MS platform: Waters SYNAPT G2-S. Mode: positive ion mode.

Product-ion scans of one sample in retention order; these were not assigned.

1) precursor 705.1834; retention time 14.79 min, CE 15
123.033 | 35
129.103 | 70
130.065 | 40
141.188 | 39
145.165 | 35
235.872 | 35
258.843 | 35
284.874 | 43
698.908 | 52
705.182 | 999

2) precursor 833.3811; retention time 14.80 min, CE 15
120.081 | 276
147.066 | 330
221.084 | 649
281.052 | 770
282.052 | 342
355.067 | 999
356.065 | 306
812.659 | 246
814.037 | 259
821.160 | 272

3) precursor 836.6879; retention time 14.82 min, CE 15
110.070 | 706
129.103 | 999
703.380 | 601
760.568 | 638
779.406 | 574
810.627 | 647
825.377 | 570
830.887 | 594
832.520 | 774
833.494 | 638

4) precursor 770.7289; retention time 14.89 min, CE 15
110.073 | 391
120.082 | 391
129.102 | 999
136.075 | 399
259.138 | 261
488.232 | 195
713.854 | 198
719.187 | 224
742.919 | 224
770.723 | 997

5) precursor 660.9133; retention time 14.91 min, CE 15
102.055 | 614
129.102 | 627
327.078 | 425
495.261 | 999
551.318 | 342
599.820 | 332
656.149 | 412
656.338 | 380
658.830 | 360
659.333 | 361

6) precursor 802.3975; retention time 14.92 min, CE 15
110.072 | 618
129.102 | 999
707.809 | 526
723.619 | 547
769.392 | 552
770.082 | 526
777.014 | 539
792.382 | 547
799.745 | 855
799.766 | 605

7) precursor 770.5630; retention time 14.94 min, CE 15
103.065 | 674
120.082 | 640
121.136 | 518
129.104 | 999
291.258 | 496
353.826 | 491
725.999 | 518
767.716 | 753
768.961 | 460
770.563 | 974

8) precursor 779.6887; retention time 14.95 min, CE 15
110.072 | 889
120.082 | 791
129.102 | 999
424.755 | 594
681.026 | 671
727.162 | 851
732.189 | 714
747.169 | 632
774.205 | 611
775.176 | 692

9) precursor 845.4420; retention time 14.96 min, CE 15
120.080 | 387
129.103 | 999
145.052 | 522
803.297 | 732
806.783 | 458
823.580 | 357
834.660 | 336
838.319 | 366
840.203 | 400
841.183 | 356

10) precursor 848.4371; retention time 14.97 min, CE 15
347.094 | 408
365.107 | 209
467.136 | 152
509.146 | 943
527.157 | 999
629.191 | 55
671.198 | 544
689.209 | 799
731.223 | 62
791.241 | 553

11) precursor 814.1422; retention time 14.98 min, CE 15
110.073 | 590
129.103 | 999
435.247 | 559
739.307 | 918
743.081 | 656
749.039 | 519
760.122 | 585
763.593 | 679
775.400 | 704
802.062 | 856

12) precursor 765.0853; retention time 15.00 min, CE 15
102.994 | 259
132.027 | 146
159.087 | 239
190.945 | 139
196.855 | 219
649.782 | 142
759.786 | 141
762.430 | 140
765.075 | 999
765.093 | 393

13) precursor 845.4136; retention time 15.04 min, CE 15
104.054 | 949
120.080 | 985
127.040 | 806
129.102 | 999
136.078 | 744
145.047 | 929
803.059 | 872
803.935 | 770
812.524 | 734
835.914 | 776

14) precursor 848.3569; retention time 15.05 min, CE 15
347.094 | 575
365.105 | 225
509.146 | 999
527.157 | 807
629.188 | 206
671.198 | 814
689.209 | 919
731.213 | 117
791.235 | 659
791.251 | 480

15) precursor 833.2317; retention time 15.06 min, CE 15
147.067 | 279
221.084 | 545
266.998 | 392
281.049 | 961
282.052 | 339
341.015 | 305
355.069 | 999
356.068 | 273
357.070 | 288
831.419 | 344

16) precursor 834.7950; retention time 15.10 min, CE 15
147.066 | 484
221.083 | 705
223.081 | 410
267.000 | 526
281.048 | 631
281.056 | 525
283.044 | 597
355.068 | 777
357.070 | 999
749.180 | 367

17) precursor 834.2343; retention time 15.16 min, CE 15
221.083 | 365
266.998 | 412
281.045 | 209
281.054 | 584
282.053 | 222
283.051 | 215
342.014 | 260
355.069 | 999
356.071 | 573
357.068 | 459

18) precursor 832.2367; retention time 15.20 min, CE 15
147.065 | 245
221.082 | 306
221.087 | 386
266.999 | 479
281.051 | 999
282.051 | 208
341.017 | 284
355.066 | 815
355.074 | 481
356.070 | 446

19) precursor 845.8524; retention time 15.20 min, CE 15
120.082 | 413
127.039 | 379
145.050 | 999
163.060 | 288
750.074 | 313
763.741 | 258
770.156 | 313
770.407 | 431
800.818 | 365
839.158 | 402

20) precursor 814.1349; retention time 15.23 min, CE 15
115.087 | 493
120.082 | 778
129.100 | 682
129.105 | 999
155.151 | 561
196.110 | 615
273.923 | 679
759.865 | 446
765.609 | 619
767.143 | 440

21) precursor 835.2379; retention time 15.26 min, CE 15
147.067 | 372
221.082 | 409
221.087 | 462
281.053 | 691
282.053 | 598
283.047 | 601
355.069 | 855
356.070 | 999
357.067 | 672
358.073 | 376

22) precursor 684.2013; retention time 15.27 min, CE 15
147.067 | 261
207.033 | 300
221.085 | 354
267.000 | 280
341.018 | 999
342.017 | 354
343.016 | 189
355.071 | 422
429.089 | 508
430.091 | 183

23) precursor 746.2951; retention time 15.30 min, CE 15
115.085 | 881
129.102 | 930
181.135 | 839
408.780 | 999
686.170 | 832
686.380 | 998
686.573 | 775
687.172 | 794
726.904 | 864
739.432 | 929

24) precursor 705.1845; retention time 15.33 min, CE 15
201.242 | 131
495.270 | 108
599.970 | 107
630.539 | 127
655.878 | 121
659.913 | 105
663.288 | 105
701.396 | 193
705.175 | 928
705.195 | 999

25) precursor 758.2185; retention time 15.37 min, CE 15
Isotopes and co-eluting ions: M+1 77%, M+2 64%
147.066 | 266
207.032 | 171
221.085 | 274
281.051 | 999
282.051 | 263
326.965 | 195
341.017 | 428
355.069 | 155
415.035 | 137
429.089 | 145

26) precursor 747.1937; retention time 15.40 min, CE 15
120.082 | 176
129.101 | 192
411.819 | 298
468.020 | 79
613.645 | 105
698.926 | 140
721.207 | 159
721.611 | 81
747.184 | 919
747.199 | 999

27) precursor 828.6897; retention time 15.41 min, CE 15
147.067 | 137
207.030 | 105
207.035 | 89
221.085 | 539
266.999 | 361
281.051 | 794
326.965 | 159
341.018 | 312
355.069 | 999
415.038 | 97

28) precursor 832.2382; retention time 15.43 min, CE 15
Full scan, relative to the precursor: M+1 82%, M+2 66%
147.066 | 199
207.033 | 203
221.085 | 496
266.999 | 336
281.051 | 763
282.051 | 170
341.018 | 313
355.070 | 999
356.070 | 288
357.068 | 213

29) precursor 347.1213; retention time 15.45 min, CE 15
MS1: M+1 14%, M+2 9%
135.083 | 181
136.063 | 999
137.067 | 158
207.066 | 219
214.133 | 158
255.254 | 205
269.199 | 172
272.110 | 177
302.183 | 200
329.965 | 177

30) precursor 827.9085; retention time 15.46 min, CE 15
127.039 | 361
145.051 | 306
162.076 | 303
221.083 | 362
222.098 | 347
281.052 | 534
288.110 | 326
324.128 | 430
355.067 | 999
716.993 | 345

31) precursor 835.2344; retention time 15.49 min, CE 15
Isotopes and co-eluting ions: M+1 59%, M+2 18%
207.034 | 310
221.085 | 719
222.085 | 340
267.000 | 368
281.050 | 929
282.052 | 498
283.048 | 710
355.070 | 999
356.069 | 674
357.066 | 959

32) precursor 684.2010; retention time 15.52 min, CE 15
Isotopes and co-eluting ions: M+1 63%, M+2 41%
147.065 | 195
207.033 | 395
221.084 | 362
267.000 | 240
281.054 | 155
341.018 | 999
342.017 | 273
355.069 | 372
429.088 | 528
430.087 | 179

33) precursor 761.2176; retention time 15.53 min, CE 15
147.067 | 265
207.034 | 164
221.084 | 292
222.085 | 155
281.051 | 999
282.049 | 366
283.046 | 327
283.053 | 301
342.017 | 185
343.015 | 313

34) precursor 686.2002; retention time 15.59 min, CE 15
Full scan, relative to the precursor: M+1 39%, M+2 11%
147.066 | 441
207.034 | 490
221.085 | 638
266.997 | 237
341.016 | 741
342.020 | 656
343.015 | 999
357.066 | 284
430.091 | 342
431.087 | 474

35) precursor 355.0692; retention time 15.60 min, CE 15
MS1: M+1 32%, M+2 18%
206.994 | 224
222.936 | 332
250.966 | 689
250.973 | 344
252.963 | 181
266.999 | 999
267.004 | 406
268.004 | 346
324.988 | 393
326.962 | 222

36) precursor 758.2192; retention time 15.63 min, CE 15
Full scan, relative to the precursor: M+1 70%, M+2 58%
147.066 | 237
207.032 | 240
221.085 | 348
281.051 | 999
282.050 | 192
326.966 | 194
341.018 | 561
355.069 | 171
415.037 | 162
429.087 | 176

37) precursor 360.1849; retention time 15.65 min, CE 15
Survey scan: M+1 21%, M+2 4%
118.066 | 273
159.067 | 376
176.099 | 383
190.026 | 268
238.984 | 999
252.106 | 251
268.296 | 602
268.306 | 648
284.086 | 266
327.973 | 239

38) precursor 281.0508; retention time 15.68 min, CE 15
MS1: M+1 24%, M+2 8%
178.966 | 119
191.000 | 166
202.053 | 243
205.015 | 118
248.988 | 999
250.968 | 194
250.985 | 169
265.021 | 540
266.018 | 158
281.049 | 240

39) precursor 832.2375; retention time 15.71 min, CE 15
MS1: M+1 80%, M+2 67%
147.066 | 256
207.033 | 185
221.085 | 526
266.998 | 367
281.051 | 791
282.052 | 215
341.017 | 287
355.069 | 999
356.072 | 354
415.036 | 148

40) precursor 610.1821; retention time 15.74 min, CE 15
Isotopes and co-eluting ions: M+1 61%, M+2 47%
147.067 | 143
221.085 | 395
266.998 | 547
268.002 | 214
281.052 | 470
282.052 | 157
355.069 | 999
356.071 | 317
357.068 | 142
400.985 | 180

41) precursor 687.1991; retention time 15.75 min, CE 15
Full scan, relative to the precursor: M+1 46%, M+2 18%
207.033 | 641
221.085 | 435
268.995 | 310
299.285 | 292
324.989 | 331
341.016 | 580
343.017 | 999
344.017 | 328
357.061 | 298
431.084 | 402

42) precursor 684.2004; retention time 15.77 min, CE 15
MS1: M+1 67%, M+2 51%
147.065 | 165
207.032 | 351
221.084 | 426
266.999 | 248
281.050 | 185
341.018 | 999
342.017 | 234
343.017 | 205
355.069 | 349
429.089 | 426

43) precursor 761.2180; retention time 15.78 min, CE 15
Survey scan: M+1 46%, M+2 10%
147.067 | 340
221.081 | 357
221.088 | 335
281.050 | 999
282.052 | 523
283.048 | 822
341.014 | 293
343.016 | 470
355.068 | 251
761.214 | 311

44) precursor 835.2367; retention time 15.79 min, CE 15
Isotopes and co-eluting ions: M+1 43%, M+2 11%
147.065 | 416
221.085 | 718
266.998 | 417
281.052 | 791
283.049 | 807
355.069 | 999
356.071 | 500
357.066 | 776
358.066 | 445
563.502 | 423

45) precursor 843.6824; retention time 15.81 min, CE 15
237.220 | 47
277.176 | 124
277.724 | 170
547.467 | 68
549.488 | 111
573.482 | 73
575.496 | 296
656.372 | 48
670.759 | 90
843.676 | 999

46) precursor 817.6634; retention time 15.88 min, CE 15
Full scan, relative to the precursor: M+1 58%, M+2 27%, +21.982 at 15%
149.132 | 55
521.455 | 175
522.459 | 62
523.477 | 91
547.462 | 160
547.479 | 109
549.488 | 805
575.495 | 114
575.513 | 52
817.666 | 999

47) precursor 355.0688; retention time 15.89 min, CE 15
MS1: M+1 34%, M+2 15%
222.935 | 135
250.962 | 129
250.970 | 402
259.973 | 148
266.998 | 999
267.999 | 240
268.999 | 126
326.967 | 107
339.188 | 87
341.019 | 84

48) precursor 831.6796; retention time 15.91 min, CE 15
147.066 | 176
221.085 | 486
266.999 | 372
281.050 | 738
282.050 | 143
341.018 | 270
355.070 | 999
356.070 | 306
357.069 | 117
831.687 | 119

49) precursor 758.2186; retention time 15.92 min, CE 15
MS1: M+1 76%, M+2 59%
147.066 | 240
207.033 | 202
221.085 | 278
281.051 | 999
282.051 | 304
326.965 | 136
341.017 | 430
355.069 | 147
415.035 | 151
503.105 | 122

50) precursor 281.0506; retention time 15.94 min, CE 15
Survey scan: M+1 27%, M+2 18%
178.964 | 173
179.004 | 155
191.000 | 319
202.048 | 138
205.013 | 151
205.021 | 148
248.990 | 999
265.018 | 537
266.998 | 327
281.052 | 300

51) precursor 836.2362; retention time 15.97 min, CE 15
281.051 | 653
355.069 | 519
357.067 | 999
358.071 | 615
537.490 | 641
549.487 | 591
563.506 | 576
564.508 | 519
565.509 | 469
565.525 | 544

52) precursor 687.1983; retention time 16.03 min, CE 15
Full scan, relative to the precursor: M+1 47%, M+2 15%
207.033 | 481
221.085 | 519
283.049 | 353
341.018 | 905
342.016 | 453
343.012 | 999
344.013 | 490
355.072 | 406
357.065 | 370
431.087 | 691

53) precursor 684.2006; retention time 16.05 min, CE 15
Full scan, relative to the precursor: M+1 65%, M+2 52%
147.066 | 245
207.033 | 461
221.084 | 405
267.000 | 313
281.049 | 226
341.017 | 999
342.017 | 271
355.069 | 422
429.088 | 370
430.088 | 204

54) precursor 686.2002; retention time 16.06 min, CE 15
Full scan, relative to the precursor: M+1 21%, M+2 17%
147.066 | 403
207.032 | 511
208.034 | 288
221.084 | 546
267.999 | 307
281.050 | 337
341.018 | 999
342.018 | 661
343.015 | 958
430.087 | 438

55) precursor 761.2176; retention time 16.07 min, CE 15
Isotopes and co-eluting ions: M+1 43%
147.066 | 402
207.034 | 250
221.086 | 330
281.050 | 926
282.051 | 812
283.049 | 999
341.018 | 366
342.016 | 306
343.016 | 582
505.110 | 229

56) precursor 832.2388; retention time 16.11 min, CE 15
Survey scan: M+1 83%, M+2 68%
147.066 | 194
207.033 | 201
221.084 | 452
266.999 | 326
281.051 | 709
282.051 | 176
341.018 | 260
355.070 | 999
356.071 | 311
357.067 | 159

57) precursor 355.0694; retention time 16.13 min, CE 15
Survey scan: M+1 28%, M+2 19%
178.965 | 411
222.937 | 291
250.968 | 941
252.964 | 224
266.995 | 388
267.001 | 999
268.006 | 195
268.997 | 220
325.992 | 193
326.965 | 224

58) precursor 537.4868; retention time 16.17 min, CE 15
147.067 | 581
149.045 | 180
221.083 | 258
265.017 | 144
281.049 | 999
282.054 | 662
283.047 | 567
327.967 | 175
537.484 | 180
537.494 | 166

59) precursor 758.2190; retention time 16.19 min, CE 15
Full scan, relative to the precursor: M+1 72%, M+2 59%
147.066 | 255
207.033 | 208
221.084 | 279
281.051 | 999
282.050 | 239
326.964 | 137
341.017 | 444
355.069 | 175
415.035 | 177
429.088 | 140

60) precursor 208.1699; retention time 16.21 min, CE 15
162.091 | 146
176.108 | 206
177.116 | 108
178.119 | 113
178.125 | 174
179.124 | 99
192.139 | 999
193.145 | 387
194.150 | 80
208.170 | 577

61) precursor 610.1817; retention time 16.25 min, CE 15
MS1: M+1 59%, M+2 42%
147.065 | 286
221.084 | 417
266.999 | 925
268.001 | 163
281.051 | 653
355.069 | 999
356.063 | 120
356.073 | 266
357.064 | 157
400.982 | 230

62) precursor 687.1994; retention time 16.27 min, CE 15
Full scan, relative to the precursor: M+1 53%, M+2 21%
147.065 | 521
207.032 | 612
221.087 | 619
296.250 | 527
341.017 | 999
342.018 | 937
343.011 | 913
343.020 | 686
431.080 | 480
431.093 | 666

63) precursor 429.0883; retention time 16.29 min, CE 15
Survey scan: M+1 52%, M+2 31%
136.088 | 513
147.066 | 576
149.048 | 384
207.030 | 431
311.297 | 338
324.986 | 999
341.012 | 528
341.019 | 624
343.014 | 577
419.463 | 285

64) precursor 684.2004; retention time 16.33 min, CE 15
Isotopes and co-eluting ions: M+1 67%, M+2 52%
147.066 | 323
207.033 | 351
221.085 | 514
267.000 | 324
281.051 | 293
341.017 | 999
342.017 | 326
343.016 | 190
355.070 | 350
429.087 | 463

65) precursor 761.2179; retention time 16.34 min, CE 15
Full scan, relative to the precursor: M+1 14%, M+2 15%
147.066 | 315
207.032 | 190
221.084 | 212
281.051 | 999
282.050 | 445
283.048 | 538
326.967 | 165
341.018 | 357
342.013 | 184
343.015 | 355

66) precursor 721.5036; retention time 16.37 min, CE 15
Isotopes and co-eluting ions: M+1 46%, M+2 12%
197.219 | 999
281.048 | 197
324.818 | 69
424.454 | 84
451.372 | 73
509.446 | 80
556.542 | 80
613.037 | 71
647.421 | 66
689.647 | 69

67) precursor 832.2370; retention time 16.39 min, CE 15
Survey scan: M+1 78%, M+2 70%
147.066 | 173
207.033 | 207
221.085 | 528
266.999 | 342
281.051 | 802
282.051 | 209
341.017 | 315
355.070 | 999
356.070 | 346
357.066 | 135

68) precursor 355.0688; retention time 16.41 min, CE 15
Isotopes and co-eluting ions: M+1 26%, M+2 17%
178.968 | 138
212.111 | 170
222.937 | 128
250.962 | 267
250.970 | 999
267.000 | 956
268.003 | 153
268.998 | 270
324.986 | 191
341.019 | 131

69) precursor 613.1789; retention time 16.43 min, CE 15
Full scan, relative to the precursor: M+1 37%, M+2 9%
147.065 | 741
266.998 | 430
267.998 | 441
268.999 | 662
282.054 | 510
283.049 | 592
355.069 | 614
356.070 | 999
357.068 | 472
358.067 | 785

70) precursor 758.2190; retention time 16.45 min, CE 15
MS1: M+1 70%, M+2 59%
147.066 | 264
207.033 | 216
221.085 | 257
281.051 | 999
282.051 | 276
326.964 | 155
341.017 | 489
342.016 | 145
355.069 | 179
415.034 | 177

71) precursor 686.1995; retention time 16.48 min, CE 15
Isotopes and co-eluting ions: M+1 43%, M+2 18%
147.066 | 426
207.032 | 405
221.085 | 514
266.997 | 308
341.016 | 999
342.019 | 747
343.015 | 828
355.071 | 323
430.089 | 307
431.085 | 465

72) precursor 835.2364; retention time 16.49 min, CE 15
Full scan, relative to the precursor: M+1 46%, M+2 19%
147.067 | 317
221.088 | 362
266.999 | 502
281.052 | 937
282.052 | 562
355.068 | 705
356.071 | 579
357.067 | 999
358.067 | 440
835.239 | 306

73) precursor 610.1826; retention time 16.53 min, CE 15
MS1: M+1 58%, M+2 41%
147.066 | 211
221.085 | 466
267.000 | 761
268.000 | 202
281.046 | 154
281.052 | 416
355.069 | 999
356.068 | 296
357.068 | 210
400.985 | 200

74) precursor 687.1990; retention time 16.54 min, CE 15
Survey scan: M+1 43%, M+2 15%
207.033 | 386
222.086 | 265
267.001 | 309
341.019 | 391
342.018 | 516
343.016 | 999
344.014 | 355
356.070 | 266
357.065 | 268
431.086 | 294

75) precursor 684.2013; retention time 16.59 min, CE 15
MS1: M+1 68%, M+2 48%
147.066 | 216
207.033 | 360
221.084 | 343
266.999 | 288
281.051 | 219
341.017 | 999
342.018 | 285
343.014 | 210
355.068 | 235
429.088 | 437

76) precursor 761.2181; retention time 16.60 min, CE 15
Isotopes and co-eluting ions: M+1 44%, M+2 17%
147.066 | 530
207.031 | 228
221.084 | 325
281.050 | 999
282.051 | 642
283.043 | 280
283.050 | 505
341.017 | 410
342.013 | 252
343.016 | 513

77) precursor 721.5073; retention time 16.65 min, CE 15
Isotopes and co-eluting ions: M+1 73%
147.068 | 562
228.164 | 796
306.307 | 749
349.250 | 593
397.314 | 999
439.228 | 562
485.390 | 656
537.397 | 593
600.110 | 734
649.804 | 734

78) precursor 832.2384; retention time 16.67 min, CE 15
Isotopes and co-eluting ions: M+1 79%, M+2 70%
147.066 | 221
207.032 | 193
221.085 | 523
266.999 | 331
281.051 | 818
282.053 | 121
341.017 | 306
355.070 | 999
356.070 | 386
357.069 | 186

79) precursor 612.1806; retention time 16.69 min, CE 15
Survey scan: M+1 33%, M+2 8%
147.066 | 394
221.085 | 895
266.999 | 901
267.999 | 778
268.994 | 439
281.051 | 709
283.045 | 516
355.070 | 759
356.067 | 488
357.068 | 999

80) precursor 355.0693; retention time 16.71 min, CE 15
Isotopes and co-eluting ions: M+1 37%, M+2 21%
250.962 | 389
250.970 | 756
251.970 | 227
266.998 | 999
267.998 | 255
268.994 | 126
269.000 | 292
324.330 | 129
326.964 | 226
341.021 | 173

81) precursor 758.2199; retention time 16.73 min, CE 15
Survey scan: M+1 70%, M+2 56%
147.066 | 288
207.033 | 231
221.084 | 310
281.051 | 999
282.051 | 256
283.049 | 170
326.965 | 191
341.018 | 491
355.070 | 195
415.036 | 173

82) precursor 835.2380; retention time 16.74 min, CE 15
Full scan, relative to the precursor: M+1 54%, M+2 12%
147.065 | 284
221.084 | 593
223.082 | 294
266.999 | 316
281.050 | 732
282.051 | 552
283.048 | 485
355.069 | 999
356.072 | 437
357.068 | 951

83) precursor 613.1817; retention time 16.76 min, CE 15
147.065 | 435
266.998 | 468
268.999 | 456
269.997 | 465
281.053 | 452
283.047 | 322
355.070 | 772
356.067 | 334
357.066 | 999
358.068 | 466

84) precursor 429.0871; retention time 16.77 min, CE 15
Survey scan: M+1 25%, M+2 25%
101.116 | 999
147.065 | 471
148.066 | 187
149.046 | 299
311.296 | 941
326.962 | 308
326.979 | 300
326.989 | 170
327.963 | 189
341.015 | 657

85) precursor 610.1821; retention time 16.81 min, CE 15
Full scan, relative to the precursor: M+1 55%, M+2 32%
147.066 | 310
221.085 | 488
266.999 | 769
267.999 | 191
268.998 | 137
281.051 | 608
355.069 | 999
356.072 | 236
357.064 | 152
400.984 | 286

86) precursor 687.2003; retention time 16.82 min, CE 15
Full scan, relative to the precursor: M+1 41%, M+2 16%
207.033 | 707
222.084 | 569
341.020 | 999
342.018 | 872
343.012 | 976
343.019 | 659
344.014 | 600
344.938 | 606
431.083 | 654
432.085 | 580

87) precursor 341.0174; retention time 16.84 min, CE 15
120.082 | 117
163.127 | 109
213.885 | 121
240.231 | 999
240.238 | 538
241.232 | 294
297.294 | 207
324.987 | 571
326.961 | 279
326.971 | 295

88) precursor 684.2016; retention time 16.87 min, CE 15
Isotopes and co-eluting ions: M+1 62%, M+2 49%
147.066 | 194
207.033 | 334
221.084 | 396
267.000 | 298
281.051 | 222
341.018 | 999
342.018 | 286
355.069 | 308
429.087 | 376
430.089 | 186

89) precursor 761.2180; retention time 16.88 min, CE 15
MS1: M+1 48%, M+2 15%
147.066 | 509
207.034 | 288
221.085 | 358
281.051 | 999
282.051 | 551
283.048 | 717
341.019 | 491
342.017 | 345
343.014 | 538
761.216 | 301

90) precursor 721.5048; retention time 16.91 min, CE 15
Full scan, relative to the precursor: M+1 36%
135.081 | 600
311.293 | 845
340.767 | 709
382.364 | 559
441.443 | 662
484.396 | 845
603.546 | 614
703.666 | 641
721.496 | 678
721.509 | 999

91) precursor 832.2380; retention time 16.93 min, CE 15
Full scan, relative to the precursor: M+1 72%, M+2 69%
147.066 | 169
207.033 | 165
221.085 | 435
266.998 | 325
281.051 | 663
282.051 | 202
341.018 | 271
355.070 | 999
356.070 | 321
357.068 | 190

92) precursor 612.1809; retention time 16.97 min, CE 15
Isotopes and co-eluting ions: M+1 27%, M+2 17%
147.066 | 390
221.085 | 547
266.995 | 304
267.003 | 427
267.999 | 290
281.049 | 381
282.051 | 480
355.068 | 771
356.072 | 589
357.070 | 999

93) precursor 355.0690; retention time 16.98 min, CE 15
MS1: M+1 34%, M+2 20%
224.935 | 137
250.967 | 745
251.976 | 206
266.997 | 999
267.005 | 241
267.995 | 159
268.996 | 169
324.983 | 301
339.187 | 173
341.010 | 165

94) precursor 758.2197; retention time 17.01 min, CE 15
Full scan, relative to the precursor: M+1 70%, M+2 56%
147.066 | 246
207.033 | 165
221.085 | 302
281.051 | 999
282.052 | 244
326.965 | 162
341.017 | 409
355.069 | 164
415.037 | 145
429.089 | 175

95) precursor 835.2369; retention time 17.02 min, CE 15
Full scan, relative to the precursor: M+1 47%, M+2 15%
221.084 | 661
222.086 | 383
281.050 | 999
282.052 | 457
283.048 | 545
355.065 | 399
355.072 | 571
356.070 | 620
357.063 | 757
357.074 | 378

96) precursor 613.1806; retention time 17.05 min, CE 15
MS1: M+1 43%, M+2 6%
222.083 | 832
266.998 | 609
267.997 | 583
281.054 | 651
282.052 | 534
283.049 | 979
356.072 | 495
357.061 | 999
357.073 | 571
358.066 | 674

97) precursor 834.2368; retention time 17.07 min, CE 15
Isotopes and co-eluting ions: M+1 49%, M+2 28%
147.066 | 335
221.084 | 529
266.997 | 335
281.051 | 995
282.052 | 426
283.049 | 394
341.018 | 341
355.070 | 999
356.070 | 701
357.068 | 557

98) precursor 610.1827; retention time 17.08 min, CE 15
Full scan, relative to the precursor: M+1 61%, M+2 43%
147.066 | 231
221.084 | 499
266.999 | 768
267.999 | 200
281.051 | 502
355.069 | 999
356.071 | 370
357.065 | 163
400.983 | 265
402.983 | 117

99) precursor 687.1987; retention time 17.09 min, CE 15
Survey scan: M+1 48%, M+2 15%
147.066 | 250
207.033 | 477
221.085 | 429
266.998 | 254
341.018 | 523
342.020 | 533
343.015 | 999
344.016 | 255
357.067 | 602
432.086 | 401

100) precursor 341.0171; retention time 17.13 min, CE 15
103.053 | 301
134.089 | 296
226.217 | 291
240.228 | 999
240.235 | 934
241.239 | 286
273.172 | 340
296.293 | 587
324.984 | 404
326.967 | 863

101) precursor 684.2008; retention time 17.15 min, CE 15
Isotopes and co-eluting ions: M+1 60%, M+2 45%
147.066 | 212
207.032 | 306
221.084 | 340
266.999 | 295
281.051 | 228
341.017 | 999
342.018 | 299
355.070 | 335
429.087 | 376
430.089 | 179

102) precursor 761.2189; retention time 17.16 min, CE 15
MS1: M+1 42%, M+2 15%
147.066 | 386
207.032 | 254
281.051 | 999
282.052 | 456
283.048 | 819
284.050 | 168
328.964 | 206
341.019 | 283
342.017 | 254
343.015 | 417

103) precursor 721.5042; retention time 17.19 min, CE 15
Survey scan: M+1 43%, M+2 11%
113.058 | 642
283.263 | 787
338.345 | 871
481.966 | 585
568.089 | 557
586.511 | 999
686.656 | 571
705.505 | 542
706.533 | 899
721.499 | 582

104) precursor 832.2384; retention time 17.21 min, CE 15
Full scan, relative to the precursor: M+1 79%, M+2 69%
147.067 | 218
207.032 | 199
221.084 | 359
266.998 | 248
281.051 | 685
282.050 | 166
341.019 | 219
355.069 | 999
356.070 | 340
357.067 | 143

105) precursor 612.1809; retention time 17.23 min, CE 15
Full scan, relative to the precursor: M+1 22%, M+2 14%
222.086 | 449
266.998 | 865
268.001 | 456
268.996 | 621
281.050 | 513
283.048 | 522
355.069 | 738
356.072 | 999
357.061 | 420
357.069 | 685

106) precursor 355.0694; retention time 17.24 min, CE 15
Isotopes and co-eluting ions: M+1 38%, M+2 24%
178.966 | 219
250.965 | 809
250.972 | 201
251.969 | 324
252.960 | 161
266.999 | 999
268.002 | 210
325.983 | 193
326.970 | 193
339.189 | 318

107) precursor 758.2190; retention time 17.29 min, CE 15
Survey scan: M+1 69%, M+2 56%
147.066 | 235
207.032 | 171
221.085 | 227
281.051 | 999
282.051 | 263
326.965 | 144
341.017 | 413
342.018 | 142
355.069 | 146
429.088 | 145

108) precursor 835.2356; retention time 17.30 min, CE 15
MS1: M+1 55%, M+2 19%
221.084 | 526
266.998 | 366
281.046 | 405
281.052 | 768
282.052 | 480
283.049 | 461
355.069 | 870
356.067 | 623
356.074 | 326
357.066 | 999

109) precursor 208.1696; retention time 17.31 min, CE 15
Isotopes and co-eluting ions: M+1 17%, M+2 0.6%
112.875 | 159
162.090 | 172
176.106 | 151
176.111 | 105
177.115 | 101
178.123 | 602
192.139 | 996
193.144 | 620
194.149 | 139
208.169 | 999

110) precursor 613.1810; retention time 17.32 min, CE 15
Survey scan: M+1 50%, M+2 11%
147.066 | 236
221.083 | 306
223.084 | 223
267.000 | 500
267.999 | 430
268.996 | 615
283.266 | 202
356.070 | 416
357.063 | 999
358.069 | 347

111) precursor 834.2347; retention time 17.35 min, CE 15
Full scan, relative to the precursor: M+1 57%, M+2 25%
147.066 | 269
207.032 | 247
221.084 | 508
266.999 | 356
281.051 | 694
282.052 | 381
355.069 | 999
356.070 | 667
357.068 | 383
834.238 | 332

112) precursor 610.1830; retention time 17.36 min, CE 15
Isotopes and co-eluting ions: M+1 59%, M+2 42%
147.066 | 282
221.084 | 438
266.999 | 669
268.001 | 166
268.997 | 144
281.051 | 496
355.069 | 999
356.066 | 169
356.077 | 140
400.983 | 214

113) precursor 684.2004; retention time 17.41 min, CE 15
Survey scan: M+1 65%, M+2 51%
207.032 | 342
221.084 | 367
266.999 | 307
281.051 | 245
341.017 | 999
342.016 | 228
343.015 | 189
355.069 | 352
429.088 | 448
430.086 | 170

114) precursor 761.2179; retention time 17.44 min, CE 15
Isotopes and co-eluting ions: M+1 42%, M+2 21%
147.066 | 309
148.067 | 197
221.083 | 327
281.051 | 999
282.052 | 548
283.048 | 672
341.019 | 274
342.020 | 262
343.016 | 472
417.033 | 206

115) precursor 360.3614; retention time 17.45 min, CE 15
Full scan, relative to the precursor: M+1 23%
119.084 | 71
120.082 | 48
149.025 | 47
268.299 | 967
268.305 | 410
269.298 | 260
269.309 | 77
271.172 | 73
326.957 | 95
360.365 | 999

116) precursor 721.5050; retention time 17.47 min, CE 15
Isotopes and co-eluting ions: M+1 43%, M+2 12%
147.063 | 489
171.143 | 391
281.048 | 532
382.279 | 521
506.010 | 434
580.362 | 391
706.509 | 402
706.712 | 521
707.558 | 438
721.508 | 999

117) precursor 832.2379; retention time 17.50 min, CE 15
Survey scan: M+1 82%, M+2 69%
147.066 | 179
207.032 | 135
221.084 | 402
266.999 | 323
281.051 | 674
282.051 | 194
341.018 | 249
355.070 | 999
356.070 | 314
832.241 | 139

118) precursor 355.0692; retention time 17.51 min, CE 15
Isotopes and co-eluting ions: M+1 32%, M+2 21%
250.963 | 109
250.972 | 294
252.963 | 91
266.999 | 999
268.000 | 163
268.996 | 175
324.323 | 85
324.985 | 108
339.181 | 101
339.191 | 112
